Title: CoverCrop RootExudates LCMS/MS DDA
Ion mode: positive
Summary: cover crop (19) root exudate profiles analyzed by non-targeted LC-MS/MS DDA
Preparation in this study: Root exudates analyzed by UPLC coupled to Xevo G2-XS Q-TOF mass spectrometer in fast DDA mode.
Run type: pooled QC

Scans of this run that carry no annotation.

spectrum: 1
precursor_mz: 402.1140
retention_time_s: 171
143.124|128
160.078|125
241.059|125
253.059|112
255.083|146
259.072|999
260.079|130
264.094|103
282.086|518
283.072|157
283.097|145
325.085|251
325.097|528
326.098|156

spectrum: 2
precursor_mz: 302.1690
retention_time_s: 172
112.112|999
113.117|130
115.057|75
125.058|82
130.068|171
149.068|129
153.102|73
156.081|166
170.021|75
183.066|102
198.100|77
243.159|80
257.098|103
274.211|71

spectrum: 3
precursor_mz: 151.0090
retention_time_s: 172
69.044|311
69.049|534
80.057|166
91.057|166
93.035|166
94.067|217
107.072|392
108.021|999
108.084|345
109.076|321
109.088|262
121.076|204
136.028|222
137.082|365

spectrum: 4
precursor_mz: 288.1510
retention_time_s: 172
130.051|999
132.043|161
149.100|157
156.099|223
158.064|295
166.133|192
170.096|184
176.104|281
182.153|318
184.134|421
193.125|177
210.144|246
231.083|150
270.136|175

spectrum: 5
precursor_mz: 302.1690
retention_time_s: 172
112.114|999
121.062|103
142.089|232
143.033|90
143.068|134
144.072|117
144.083|107
156.079|102
159.100|94
177.108|99
190.080|77
210.175|86
284.121|114
285.125|114

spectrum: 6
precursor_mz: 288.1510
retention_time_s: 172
104.105|192
130.049|999
130.064|198
144.136|209
149.097|212
156.103|332
158.070|249
173.073|220
182.154|362
184.138|215
185.145|195
210.149|481
211.092|238
244.137|249

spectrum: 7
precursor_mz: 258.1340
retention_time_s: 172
98.061|486
113.063|61
114.092|93
116.071|353
158.082|40
167.062|33
170.060|32
176.093|34
180.043|39
195.052|74
195.064|59
198.056|324
198.148|75
213.066|999

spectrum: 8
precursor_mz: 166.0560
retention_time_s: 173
79.036|162
79.060|101
84.961|999
93.078|103
103.053|404
103.062|274
108.081|103
110.094|123
120.077|529
120.085|310
121.075|493
140.051|313
149.027|179
150.096|210

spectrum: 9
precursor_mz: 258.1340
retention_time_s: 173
98.060|288
113.061|39
114.093|124
116.071|227
141.057|34
156.081|30
158.083|38
167.061|46
170.060|47
180.045|54
195.056|149
198.056|324
198.149|75
213.066|999

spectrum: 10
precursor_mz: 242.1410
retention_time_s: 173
81.075|365
83.088|598
84.043|509
102.053|327
109.065|346
110.077|318
123.087|395
126.060|467
169.074|843
181.076|330
184.138|377
197.073|999
198.057|283
199.091|305

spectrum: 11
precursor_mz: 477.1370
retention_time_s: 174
156.079|252
156.088|119
157.088|84
173.106|148
175.072|895
186.094|58
198.090|159
199.088|126
215.119|128
241.099|162
259.109|999
260.114|181
285.092|108
325.104|94

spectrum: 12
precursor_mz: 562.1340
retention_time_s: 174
85.043|114
259.073|776
260.073|119
282.087|336
283.074|101
307.085|120
325.092|999
326.098|172
326.112|109
366.121|84
384.147|117
402.142|97
428.115|104
429.135|82

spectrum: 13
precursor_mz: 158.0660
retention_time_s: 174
91.055|287
91.062|118
115.053|563
115.063|143
116.062|398
117.058|275
118.067|154
130.065|307
131.088|106
141.074|103
142.064|273
143.071|999
143.079|342
156.083|93

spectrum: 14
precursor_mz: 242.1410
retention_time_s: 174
81.077|328
84.043|693
88.024|246
95.055|420
109.062|243
109.069|297
112.114|275
123.080|541
149.025|394
169.074|652
184.133|660
197.071|999
198.066|374
215.083|267

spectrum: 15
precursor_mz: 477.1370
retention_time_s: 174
130.066|83
132.081|80
156.082|384
173.109|155
175.072|870
176.074|53
186.095|38
198.094|118
199.089|39
215.117|65
215.127|47
241.098|179
259.108|999
260.111|100

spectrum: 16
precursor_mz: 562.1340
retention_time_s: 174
201.062|62
259.073|836
282.093|187
283.090|84
307.085|127
325.095|999
326.094|190
338.130|64
362.101|165
384.135|128
410.108|67
411.115|63
428.120|140
446.133|172

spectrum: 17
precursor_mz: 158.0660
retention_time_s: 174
91.057|101
115.055|748
116.058|145
117.053|48
117.061|48
118.063|47
130.062|113
130.071|54
142.067|252
143.073|999
144.071|52
144.078|58
144.087|101
156.080|53

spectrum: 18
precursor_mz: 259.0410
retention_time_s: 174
114.091|22
156.082|27
167.060|34
170.062|27
180.046|45
195.056|138
198.055|289
199.059|22
213.066|999
214.070|107

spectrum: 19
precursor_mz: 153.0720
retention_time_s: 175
80.054|124
82.065|113
96.069|104
97.074|73
107.059|188
121.077|475
122.085|439
123.090|999
123.101|137
124.094|221
124.105|149
127.059|181
135.093|261
145.078|124

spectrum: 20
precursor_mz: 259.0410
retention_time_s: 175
167.060|34
170.060|43
180.045|36
195.056|135
196.045|27
198.055|360
199.059|26
213.066|999
214.070|92

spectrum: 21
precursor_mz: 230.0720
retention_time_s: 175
55.054|191
55.060|254
83.051|999
84.045|420
84.050|393
105.038|232
114.061|189
118.061|251
126.009|307
137.077|235
143.074|219
144.080|186
158.096|345
159.068|180

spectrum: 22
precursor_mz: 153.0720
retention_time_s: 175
80.049|114
97.076|156
108.072|90
109.081|148
110.082|88
121.073|87
121.080|100
122.085|414
123.093|999
124.103|206
127.056|301
128.048|99
135.046|89
135.091|122

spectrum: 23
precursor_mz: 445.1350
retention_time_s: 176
162.059|20
189.067|170
189.075|48
283.109|999
284.113|135

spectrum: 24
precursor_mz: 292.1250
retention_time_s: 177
120.081|48
122.061|53
131.076|47
133.086|39
146.061|137
148.077|65
150.056|41
160.102|37
164.072|84
165.078|60
192.069|127
195.121|50
210.077|999
211.083|154

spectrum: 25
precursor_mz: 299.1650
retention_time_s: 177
70.065|150
70.073|289
82.073|159
88.031|114
98.061|999
121.076|112
181.067|266
211.159|112
221.131|119
232.041|372
240.129|112
251.012|130
255.046|225
265.098|166

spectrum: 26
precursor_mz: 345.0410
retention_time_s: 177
83.066|575
120.061|405
130.068|486
152.119|397
153.083|988
162.050|470
182.102|559
188.062|543
191.067|999
206.119|583
240.011|543
244.109|454
257.133|421
268.117|397

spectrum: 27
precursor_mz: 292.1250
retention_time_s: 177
109.069|79
136.070|111
146.059|105
164.070|179
165.082|88
168.128|87
174.056|105
174.065|89
192.066|138
210.073|999
210.083|708
211.067|80
229.136|91
275.145|98

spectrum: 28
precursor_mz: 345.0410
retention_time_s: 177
100.073|615
104.110|730
121.039|871
123.050|679
137.098|615
156.087|623
162.068|922
162.104|704
184.113|684
184.122|701
191.075|999
214.080|794
240.116|717
303.091|845

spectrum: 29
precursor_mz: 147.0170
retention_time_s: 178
65.040|200
77.040|45
91.055|999
92.047|66
92.054|280
101.044|33
102.037|270
104.049|71
119.041|31
119.051|110
120.045|76
129.048|59
130.031|290
132.073|38

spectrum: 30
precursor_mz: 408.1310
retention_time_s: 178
80.053|192
136.076|180
188.044|134
227.082|218
243.072|183
273.162|157
275.085|142
362.149|999
362.168|379
363.167|278
364.168|194
365.205|157
390.166|181
391.191|150

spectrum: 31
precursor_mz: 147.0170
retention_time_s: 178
65.037|119
65.043|66
91.055|999
92.050|177
92.059|50
102.036|269
104.047|50
104.054|47
119.047|55
119.055|79
120.045|72
120.053|46
129.050|80
130.029|101

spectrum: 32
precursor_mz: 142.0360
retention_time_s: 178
53.002|42
60.988|56
80.056|49
81.057|25
89.034|42
89.041|204
102.011|29
114.046|45
115.053|999
115.065|280
116.047|35
116.053|157
116.068|49
140.055|39

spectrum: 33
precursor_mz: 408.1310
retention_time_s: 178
137.081|262
138.060|287
156.079|251
173.087|207
183.081|220
219.090|208
221.059|324
227.079|251
233.037|355
277.868|216
314.194|204
348.237|224
362.149|999
363.143|249

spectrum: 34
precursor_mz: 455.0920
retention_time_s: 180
104.107|104
130.057|106
149.026|177
172.081|124
182.055|172
185.042|207
229.114|118
267.077|269
277.107|151
311.080|235
329.088|999
393.117|170
393.233|126
395.107|383

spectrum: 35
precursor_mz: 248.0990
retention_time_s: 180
106.065|182
118.949|140
121.083|212
124.041|197
129.072|161
137.082|207
144.081|140
148.076|173
160.075|313
166.039|203
166.055|999
187.048|188
189.086|164
204.081|137

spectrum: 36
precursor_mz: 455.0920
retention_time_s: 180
172.073|323
175.074|94
184.075|153
185.041|154
257.170|80
267.073|141
311.071|163
312.074|119
329.086|999
330.092|223
355.158|87
388.144|95
393.123|480
395.095|328

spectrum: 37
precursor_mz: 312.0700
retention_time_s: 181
112.113|339
153.111|84
166.089|83
181.079|245
182.087|81
195.099|134
209.075|999
210.074|76
223.085|267
224.096|81
227.083|938
233.074|234
251.083|461
252.085|82

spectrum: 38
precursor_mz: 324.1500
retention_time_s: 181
108.082|420
143.035|171
146.058|202
146.070|196
147.068|138
153.079|140
154.088|999
175.057|300
178.090|217
178.098|147
196.094|489
224.094|629
242.104|795
242.117|199

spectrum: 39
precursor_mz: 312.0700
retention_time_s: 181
79.064|291
94.069|274
95.088|280
112.110|946
112.118|711
113.112|292
113.120|245
176.059|333
181.079|351
209.075|478
223.091|253
227.078|667
227.091|997
251.085|999

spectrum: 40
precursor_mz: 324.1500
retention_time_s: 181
69.036|104
108.082|502
143.034|188
146.056|107
147.064|108
153.079|397
154.088|683
174.048|125
178.085|249
196.101|342
224.093|684
225.099|122
235.158|104
242.105|999

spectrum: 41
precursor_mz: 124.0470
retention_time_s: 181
77.039|999
78.042|43
79.055|362
80.061|25
106.066|350

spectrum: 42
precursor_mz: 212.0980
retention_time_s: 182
83.084|46
84.045|129
85.028|313
85.033|147
95.015|70
102.056|117
102.062|58
109.069|20
112.043|33
130.051|999
131.053|34
167.067|27

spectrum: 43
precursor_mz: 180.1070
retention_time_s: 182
77.040|169
79.062|131
91.051|88
93.068|124
93.074|182
94.069|96
103.052|84
105.072|894
106.081|114
119.090|132
121.101|999
121.114|181
122.096|252
134.101|135

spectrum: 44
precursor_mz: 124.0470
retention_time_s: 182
77.039|999
78.043|53
79.055|376
106.066|345

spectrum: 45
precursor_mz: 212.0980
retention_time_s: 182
55.054|26
83.087|44
84.045|155
85.030|482
95.009|43
95.016|41
102.056|165
112.038|22
130.050|999
131.054|43

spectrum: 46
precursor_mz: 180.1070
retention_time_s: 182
70.070|137
77.039|77
79.060|159
91.054|219
93.072|125
103.054|265
105.072|999
106.074|173
107.072|77
113.038|92
121.103|604
122.093|99
122.102|126
162.129|100

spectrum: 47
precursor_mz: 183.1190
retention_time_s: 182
55.054|99
55.060|68
83.089|369
84.046|999
85.051|73
97.973|105
112.114|84
114.073|91
126.130|272
128.048|73
128.063|92
155.063|162
155.073|144
155.090|78

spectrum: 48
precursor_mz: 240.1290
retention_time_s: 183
80.050|103
83.088|355
96.079|124
97.064|129
111.046|200
112.113|999
123.080|99
134.095|103
138.098|116
141.063|90
156.069|133
165.024|126
184.068|86
195.058|99

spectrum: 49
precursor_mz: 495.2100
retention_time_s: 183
86.100|56
215.153|50
240.114|75
252.082|59
267.104|156
315.170|259
315.189|52
316.181|145
317.198|84
363.166|53
389.157|51
390.191|50
477.223|999
478.229|254

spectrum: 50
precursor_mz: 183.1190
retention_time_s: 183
56.052|41
83.057|46
83.083|199
83.090|61
84.045|999
85.049|89
97.967|117
100.114|49
103.061|56
110.995|43
126.132|252
128.054|113
129.064|40
155.061|95

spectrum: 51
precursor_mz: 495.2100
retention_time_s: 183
86.097|28
164.072|24
190.092|28
202.070|44
216.159|34
217.098|56
217.110|38
267.103|47
315.176|200
316.174|25
402.699|36
451.248|46
477.228|999
478.228|216

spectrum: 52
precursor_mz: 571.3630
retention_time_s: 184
113.100|234
229.159|213
267.132|153
285.148|999
287.232|189
287.248|575
351.242|218
369.244|347
387.261|205
469.262|369
471.370|668
472.380|598
511.276|221
553.358|188

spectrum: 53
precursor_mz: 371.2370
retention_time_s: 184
97.090|104
111.046|109
114.053|90
114.093|749
114.102|302
128.082|116
131.115|104
187.050|109
209.167|302
210.152|672
227.176|999
227.189|214
241.044|109
354.178|147

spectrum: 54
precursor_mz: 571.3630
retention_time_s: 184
86.101|362
171.159|349
188.123|389
189.032|329
229.158|382
267.135|402
287.240|295
287.254|355
326.212|355
387.263|999
469.275|382
471.368|670
527.239|530
553.382|302

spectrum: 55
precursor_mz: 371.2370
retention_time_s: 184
96.081|116
112.121|148
114.091|999
114.103|267
155.080|118
182.153|211
210.150|792
224.104|112
227.178|492
227.190|287
234.128|192
241.095|150
244.202|209
357.105|133

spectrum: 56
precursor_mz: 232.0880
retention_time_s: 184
84.045|999
84.050|431
86.052|110
130.051|279
131.053|144
148.071|160
152.070|138
154.115|104
154.124|108
159.072|169
177.115|110
186.120|106
187.091|220
204.079|123

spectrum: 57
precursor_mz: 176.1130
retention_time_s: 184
89.039|87
92.062|124
94.067|999
105.031|88
130.065|231
130.071|85
131.073|102
132.050|216
134.102|94
145.094|94
158.110|167
160.109|110
161.089|81
176.116|128

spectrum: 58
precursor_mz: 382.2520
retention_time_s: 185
83.087|103
95.061|92
100.114|999
100.119|275
101.116|145
121.083|80
129.108|76
165.104|64
236.102|72
256.102|79
258.098|72
271.920|69
339.207|154
355.182|66

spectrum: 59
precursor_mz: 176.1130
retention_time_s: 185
89.036|103
89.042|196
94.065|999
95.068|95
103.050|96
103.055|97
104.056|130
105.041|156
106.072|100
116.050|118
117.063|105
130.064|231
133.053|95
150.054|105

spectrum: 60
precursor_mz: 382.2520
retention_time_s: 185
83.087|140
100.107|279
100.113|999
156.074|75
156.088|125
184.085|122
190.122|262
217.075|150
275.091|138
276.113|101
297.074|114
305.104|236
321.205|114
365.200|132

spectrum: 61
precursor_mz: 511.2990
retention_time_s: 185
100.112|49
162.044|29
212.130|140
213.127|69
213.133|35
228.087|24
229.156|999
230.157|65
230.167|28
242.051|28
285.155|24
351.089|35
368.134|29
421.226|46

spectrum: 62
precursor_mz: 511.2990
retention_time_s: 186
100.113|221
101.111|47
183.149|36
212.129|82
229.158|999
230.155|54
230.174|55
239.090|42
255.088|45
412.126|76
424.135|57
493.216|38
494.224|36
498.090|41

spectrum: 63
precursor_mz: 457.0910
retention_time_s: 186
163.049|155
172.072|202
238.108|151
243.090|682
316.133|223
327.291|180
341.132|431
353.120|166
359.139|999
360.141|286
396.098|188
396.122|147
414.118|137
439.102|779

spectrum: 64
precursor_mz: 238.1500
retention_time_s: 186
91.045|123
96.082|999
97.092|138
113.073|184
121.098|174
126.058|169
134.101|227
138.094|167
145.086|125
146.061|166
160.119|181
161.143|123
164.106|169
220.176|128

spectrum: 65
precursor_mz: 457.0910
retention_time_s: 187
240.078|138
243.090|667
243.102|161
244.105|123
267.022|111
298.111|121
308.182|121
341.127|211
359.131|334
359.146|421
421.089|249
439.104|999
440.109|172
440.192|137

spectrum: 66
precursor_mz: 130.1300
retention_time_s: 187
74.098|53
77.039|640
77.044|276
78.047|145
91.052|128
102.045|77
102.051|68
103.055|999
104.064|66
115.055|154
116.065|85
127.061|64
128.051|350
128.066|53

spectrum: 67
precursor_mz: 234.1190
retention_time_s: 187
106.068|180
121.095|291
131.077|80
132.084|91
146.098|230
152.071|999
158.098|183
159.106|669
160.112|360
173.121|83
173.130|84
188.143|896
188.154|159
189.140|113

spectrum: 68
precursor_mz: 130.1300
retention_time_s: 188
77.040|999
78.036|91
78.040|101
89.045|75
91.049|106
91.056|83
91.060|77
102.051|181
103.053|868
104.056|119
105.057|70
115.055|124
116.071|88
128.050|397

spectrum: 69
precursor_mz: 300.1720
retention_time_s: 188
89.060|999
104.110|91
109.067|157
111.050|83
112.115|123
113.069|85
131.096|71
133.087|244
159.083|71
161.066|88
169.084|154
170.097|98
185.068|78
218.050|78

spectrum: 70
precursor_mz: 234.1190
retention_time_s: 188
106.065|163
121.090|135
134.062|137
134.070|92
145.091|139
146.099|91
152.066|211
152.073|699
158.100|107
159.103|473
159.112|263
160.115|221
188.147|999
189.148|213

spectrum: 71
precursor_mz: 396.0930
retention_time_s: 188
98.059|73
110.068|79
114.095|73
124.043|145
125.050|89
126.053|327
126.061|268
156.086|79
225.069|276
227.083|164
258.156|79
350.114|999
350.142|102
351.112|206

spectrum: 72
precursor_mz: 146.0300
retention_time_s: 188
77.043|499
91.056|999
91.063|411
101.035|203
101.041|351
117.051|227
117.059|205
118.066|974
119.049|274
128.047|690
128.056|429
130.068|244
131.072|268
131.084|267

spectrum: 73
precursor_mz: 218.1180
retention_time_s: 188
91.063|113
117.077|154
128.051|244
136.077|999
143.070|203
144.073|520
144.082|220
145.074|454
145.083|587
155.072|173
160.113|125
173.069|430
183.058|168
201.061|120

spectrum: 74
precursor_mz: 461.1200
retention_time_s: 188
110.063|205
130.065|199
132.079|139
156.088|722
172.103|202
173.106|220
198.094|234
199.082|196
229.118|142
241.099|296
257.097|213
259.111|999
283.116|154
285.093|147

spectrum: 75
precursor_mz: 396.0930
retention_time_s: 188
100.114|64
124.039|111
126.057|660
150.059|82
156.080|103
159.088|63
189.101|55
225.070|169
227.086|147
235.151|52
350.117|999
351.120|185
378.232|52
379.185|61

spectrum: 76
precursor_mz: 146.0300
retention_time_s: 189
65.038|210
77.040|336
79.057|116
90.047|117
91.054|999
92.056|104
101.036|156
117.059|707
118.064|208
128.050|846
128.058|479
130.073|176
131.069|148
132.065|125

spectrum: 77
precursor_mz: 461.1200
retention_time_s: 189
130.061|149
130.070|132
142.090|160
156.082|736
173.108|162
199.088|136
215.124|294
241.103|129
242.106|147
257.090|259
257.101|120
259.112|999
260.112|186
282.096|124

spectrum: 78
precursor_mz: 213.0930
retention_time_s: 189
79.056|293
81.075|185
91.055|407
97.043|337
115.054|189
124.109|199
128.050|180
140.052|307
142.128|204
152.112|379
167.059|999
168.063|183
168.081|469
195.110|238

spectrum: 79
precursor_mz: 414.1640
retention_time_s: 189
71.076|73
86.097|83
104.110|402
110.074|79
124.045|167
147.043|144
184.078|999
185.072|78
201.069|79
213.115|72
214.115|78
258.221|73
284.050|93
300.118|164

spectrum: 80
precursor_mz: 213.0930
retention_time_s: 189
77.040|87
79.056|185
81.079|90
97.040|146
115.055|80
115.081|99
140.046|143
140.061|101
154.069|75
154.164|75
167.063|999
168.058|86
168.083|155
170.097|101

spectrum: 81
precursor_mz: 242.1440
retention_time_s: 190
81.067|150
82.064|168
83.087|305
105.077|142
107.056|144
112.113|887
142.087|999
149.022|162
154.067|146
157.074|197
183.105|166
197.073|414
214.110|178
215.072|301

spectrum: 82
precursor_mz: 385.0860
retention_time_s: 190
70.066|166
137.056|176
138.015|158
149.023|261
210.101|254
217.100|193
224.051|181
226.103|167
237.106|546
239.080|324
253.109|999
269.086|236
273.119|163
299.122|191

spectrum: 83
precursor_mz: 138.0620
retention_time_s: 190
77.038|37
77.043|25
79.055|119
92.054|39
95.070|23
96.070|24
106.062|74
106.070|135
120.082|333
120.090|61
121.089|999
122.093|70

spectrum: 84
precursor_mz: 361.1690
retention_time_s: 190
81.033|146
100.114|256
100.118|151
130.050|584
162.084|161
164.071|657
168.138|455
168.145|218
180.070|269
208.063|999
212.130|865
213.137|150
226.077|210
241.063|172

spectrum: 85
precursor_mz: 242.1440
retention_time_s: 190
82.071|226
83.087|500
96.081|169
112.113|999
113.062|303
123.081|203
124.079|224
142.086|475
142.095|386
143.093|315
149.037|189
197.065|226
200.101|294
215.072|169

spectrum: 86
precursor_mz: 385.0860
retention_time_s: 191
129.108|137
143.041|151
170.097|141
210.112|190
237.099|401
239.089|182
253.106|999
254.113|180
281.098|177
282.092|157
299.104|125
308.168|120
367.107|266
367.207|153

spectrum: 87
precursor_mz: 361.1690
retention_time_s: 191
81.033|130
81.039|105
100.113|101
130.050|507
130.063|96
159.096|73
162.058|75
164.076|143
168.137|150
180.066|79
208.059|316
208.069|165
212.131|999
213.136|77

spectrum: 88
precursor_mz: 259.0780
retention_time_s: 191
128.062|80
129.071|485
130.066|546
144.083|94
146.098|53
156.081|999
157.084|68
170.098|68
171.092|109
172.100|132
173.108|60
188.084|69
199.090|58
214.061|110

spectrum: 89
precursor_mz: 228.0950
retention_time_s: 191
72.045|35
82.029|293
83.087|57
84.045|82
100.040|309
110.022|41
120.081|31
128.035|999
129.039|33
130.049|59
183.094|229
212.109|328
213.115|533
214.126|41

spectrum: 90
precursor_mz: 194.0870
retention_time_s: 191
77.041|69
83.083|55
91.053|45
95.061|87
105.057|46
106.065|621
106.073|215
112.040|999
113.044|55
135.048|113
148.078|48
152.067|55
167.071|85
167.088|86

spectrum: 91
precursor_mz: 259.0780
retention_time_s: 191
128.061|53
129.071|415
130.066|630
144.081|76
154.066|54
156.081|999
157.084|78
170.098|44
171.094|156
172.098|107
173.106|60
188.083|75
199.090|58
214.062|114
